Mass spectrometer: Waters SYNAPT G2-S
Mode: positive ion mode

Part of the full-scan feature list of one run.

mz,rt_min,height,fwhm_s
778.4973,11.58,1.6e3,62
763.5005,11.58,1.6e3,41
845.5452,11.58,1.5e3,29
725.4509,11.58,1.5e3,29
792.5156,11.58,1.5e3,24
831.5348,11.58,1.3e3,29
757.6813,11.58,1.3e3,29
782.5038,11.58,1.1e3,24
804.3216,11.58,1.0e3,29
794.5211,11.64,1.5e3,32
754.4774,11.64,1.4e3,29
810.5312,11.64,1.3e3,25
719.4643,11.91,1.5e3,41
810.5194,11.91,1.4e3,57
761.6643,11.91,1.1e3,29
812.5302,12.00,1.3e3,41
790.4920,12.00,1.1e3,29
728.0745,12.00,1.0e3,24
688.4313,12.00,1.0e3,37
814.5353,12.00,9.5e2,61
721.2673,12.00,9.4e2,17
803.0107,12.00,8.3e2,29
842.5186,12.00,7.5e2,45
823.5184,12.00,7.5e2,32
817.5061,12.00,7.3e2,52
833.0818,12.06,1.6e3,20
827.5289,12.06,1.2e3,42
738.4890,12.06,1.1e3,41
179.0636,12.06,1.0e3,57
787.5136,12.06,9.6e2,45
749.4776,12.06,9.3e2,57
744.5850,12.11,1.3e3,29
835.5900,12.11,1.3e3,29
735.4628,12.11,9.7e2,37
809.5269,12.11,7.6e2,37
727.4525,12.11,6.7e2,32
715.4563,12.19,1.3e3,33
802.5036,12.19,1.1e3,25
760.4824,12.19,8.6e2,37
831.5525,12.25,1.2e3,42
750.4648,12.25,1.1e3,29
799.6196,12.25,5.7e2,22
808.0710,12.33,1.3e3,24
827.5416,12.33,1.1e3,17
840.5414,12.33,1.1e3,37
722.4732,12.33,6.6e2,33
782.5168,12.33,6.6e2,45
413.2649,12.39,1.2e3,25
317.1208,12.47,1.4e3,66
125.1073,12.53,1.1e3,99
697.4504,12.53,7.9e2,29
762.5007,12.53,7.0e2,24
821.5836,12.53,6.9e2,45
162.1028,12.53,5.9e2,20
109.0762,12.53,4.8e2,33
765.4984,12.59,1.3e3,40
760.0936,12.59,6.0e2,20
822.5260,12.67,1.4e3,40
795.5109,12.67,1.3e3,33
680.4330,12.67,7.2e2,25
823.5413,12.67,7.2e2,20
772.5295,12.67,7.0e2,20
744.5943,12.67,7.0e2,33
837.5352,12.67,6.4e2,32
801.5526,12.67,6.1e2,29
785.0884,12.67,5.1e2,44
815.5300,12.73,1.0e3,40
795.4975,12.73,7.4e2,45
786.4524,12.87,7.8e2,17
813.5515,12.95,6.8e2,40
795.0693,13.01,6.0e2,20
187.1263,13.01,4.7e2,49
174.1282,13.15,6.9e2,52
173.0789,13.29,1.3e3,38
230.1406,13.35,1.6e3,21
194.1176,13.35,1.1e3,26
849.5304,13.49,1.6e3,33
768.5449,13.49,9.0e2,54
127.9793,13.55,1.1e3,40
139.9636,13.55,9.8e2,25
100.9322,13.55,9.7e2,32
259.8679,13.55,7.1e2,12
184.8850,13.63,1.5e3,20
225.8879,13.63,3.9e2,17
101.9502,13.69,1.2e3,17
197.9155,13.69,7.5e2,36
131.9744,13.69,5.2e2,25
273.8550,13.69,4.8e2,28
229.8590,13.69,4.5e2,23
293.8554,13.77,1.1e3,13
248.8590,13.77,6.1e2,16
414.2680,13.77,4.8e2,25
186.9565,13.77,3.8e2,48
119.0893,13.77,2.2e2,28
219.8980,13.83,6.0e2,60
130.0084,13.83,5.2e2,23
151.9443,13.83,4.6e2,41
259.8628,13.83,4.4e2,36
256.8874,13.83,3.9e2,32
127.4574,13.83,3.5e2,33
127.9723,13.83,3.0e2,41
295.8364,13.91,1.3e3,36
188.9377,13.91,1.2e3,73
173.8702,13.91,9.7e2,36
136.4622,13.91,8.0e2,25
149.9560,13.91,7.7e2,36
145.9299,13.91,6.2e2,45
363.7882,13.91,5.8e2,32
373.8130,13.91,4.5e2,20
196.4077,13.91,4.5e2,40
260.8854,13.91,3.9e2,45
234.3802,13.91,3.3e2,43
140.9960,13.91,2.1e2,20
197.8980,13.91,2.1e2,28
172.8623,13.97,1.1e3,53
185.9275,13.97,7.6e2,36
171.4192,13.97,7.2e2,25
240.8946,13.97,5.1e2,28
242.8933,13.97,5.0e2,52
180.4254,13.97,4.4e2,25
115.9400,13.97,4.3e2,25
259.8703,13.97,3.8e2,32
219.4129,13.97,3.7e2,33
201.4027,13.97,3.5e2,33
169.9556,13.97,3.3e2,32
239.8554,13.97,3.2e2,25
231.9605,13.97,2.8e2,35
409.7638,13.97,1.9e2,43
218.8671,14.02,1.5e3,48
303.8831,14.02,1.5e3,48
102.0132,14.02,9.7e2,60
453.7851,14.02,9.6e2,40
408.7871,14.02,7.0e2,41
196.4114,14.02,6.4e2,25
238.9379,14.02,4.2e2,48
313.8451,14.02,3.2e2,32
190.8728,14.02,3.2e2,28
158.0032,14.02,2.9e2,56
348.8869,14.10,1.1e3,43
230.8920,14.10,9.2e2,28
240.3917,14.10,7.3e2,40
210.4082,14.10,7.1e2,20
278.3405,14.10,5.8e2,20
276.8865,14.10,5.2e2,56
110.9617,14.10,5.1e2,36
187.4065,14.10,4.8e2,32
174.8774,14.10,4.3e2,53
335.8552,14.10,3.7e2,25
355.8046,14.10,3.5e2,61
288.8611,14.10,3.2e2,41
235.8715,14.10,3.0e2,45
128.9507,14.10,2.9e2,56
325.8338,14.10,2.6e2,36
489.7346,14.10,2.5e2,32
298.8556,14.10,2.5e2,40
248.8936,14.10,2.1e2,28
260.8613,14.16,8.2e2,64
278.3427,14.16,5.3e2,36
336.8060,14.16,4.3e2,36
280.8644,14.16,3.3e2,20
336.8627,14.16,3.1e2,43
489.7286,14.16,2.9e2,44
425.7862,14.16,2.7e2,48
209.9476,14.24,5.0e2,36
252.8743,14.24,2.9e2,56
277.3439,14.24,2.6e2,36
375.8109,14.24,2.3e2,36
281.8620,14.24,1.7e2,28
193.9464,14.30,4.5e2,32
263.8704,14.30,3.1e2,40
253.8566,14.30,2.8e2,40
183.9325,14.30,2.6e2,32
228.8903,14.38,3.3e2,48
228.8824,14.38,3.1e2,36
406.7864,14.38,3.0e2,35
149.0248,14.38,2.5e2,28
311.9335,14.44,3.1e2,36
339.8353,14.44,2.6e2,20
274.8921,14.44,1.7e2,23
193.9362,14.49,3.4e2,56
159.9620,14.49,2.3e2,33
179.9906,14.57,5.2e2,64
124.9771,14.63,2.5e2,23
